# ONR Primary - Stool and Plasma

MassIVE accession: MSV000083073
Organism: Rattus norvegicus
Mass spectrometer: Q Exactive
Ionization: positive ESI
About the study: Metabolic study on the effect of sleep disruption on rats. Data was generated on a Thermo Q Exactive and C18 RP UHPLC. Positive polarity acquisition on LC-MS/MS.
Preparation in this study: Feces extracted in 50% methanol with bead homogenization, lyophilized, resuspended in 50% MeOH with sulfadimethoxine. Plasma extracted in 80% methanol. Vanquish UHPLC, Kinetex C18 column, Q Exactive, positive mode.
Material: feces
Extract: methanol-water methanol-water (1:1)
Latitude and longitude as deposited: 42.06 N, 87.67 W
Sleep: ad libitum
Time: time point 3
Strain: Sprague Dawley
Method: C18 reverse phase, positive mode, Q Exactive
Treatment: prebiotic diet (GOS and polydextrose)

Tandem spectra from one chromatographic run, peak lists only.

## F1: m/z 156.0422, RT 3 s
61.945=2 72.938=31 74.097=17 90.948=11 113.964=37 114.965=3 115.964=6 120.994=2 130.063=13 131.974=27 132.959=3 132.977=4 139.983=2 156.042=100

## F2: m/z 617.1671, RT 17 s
98.976=10 158.996=17 161.013=7 170.997=6 173.013=17 177.007=8 185.012=18 189.007=6 191.023=10 201.007=18 203.023=13 213.007=7 215.024=6 219.018=8 231.017=8 239.045=6 251.044=6 279.041=7 281.057=6 291.038=6 293.055=57 309.050=18 311.065=100 365.077=9 383.087=9 455.109=6 527.132=6 617.167=89

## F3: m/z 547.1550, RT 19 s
158.997=6 173.012=7 177.007=5 185.012=12 191.023=6 203.023=7 221.033=4 251.044=6 293.054=52 311.065=100 312.069=5 334.081=5 547.155=17

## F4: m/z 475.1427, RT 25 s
70.066=2 84.081=3 86.097=4 109.963=3 148.060=3 203.158=2 294.253=3 301.147=3 401.192=5 445.130=5 475.143=100

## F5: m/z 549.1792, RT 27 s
68.982=4 86.097=11 132.102=13 183.088=6 454.543=5 508.189=5 549.180=100

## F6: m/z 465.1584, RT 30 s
140.068=24 168.932=5 266.976=6 349.405=7 465.159=100

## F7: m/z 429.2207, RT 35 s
94.113=5 160.183=5 186.844=5 187.108=5 190.810=7 271.127=9 278.257=5 320.736=7 327.153=13 429.221=100

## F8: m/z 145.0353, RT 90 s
84.960=10 97.008=8 122.020=100 145.035=4

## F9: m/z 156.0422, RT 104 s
53.940=4 56.057=4 69.071=5 72.938=36 74.097=16 74.938=4 90.098=5 90.948=10 111.842=5 113.964=54 115.965=11 130.063=12 131.974=28 156.042=100

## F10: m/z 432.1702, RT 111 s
60.082=13 91.901=6 157.076=32 203.081=100 240.807=7 312.080=10 312.366=7 373.099=9

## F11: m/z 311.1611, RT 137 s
61.897=4 66.931=4 70.066=5 72.082=5 78.945=6 193.098=8 211.108=15 211.129=5 251.071=24 311.160=100

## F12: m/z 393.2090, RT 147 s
69.977=5 70.066=17 72.078=6 72.082=17 86.097=18 129.102=5 135.993=6 185.164=6 187.098=5 216.088=15 220.158=6 300.108=10 329.298=6 333.395=6 393.210=100
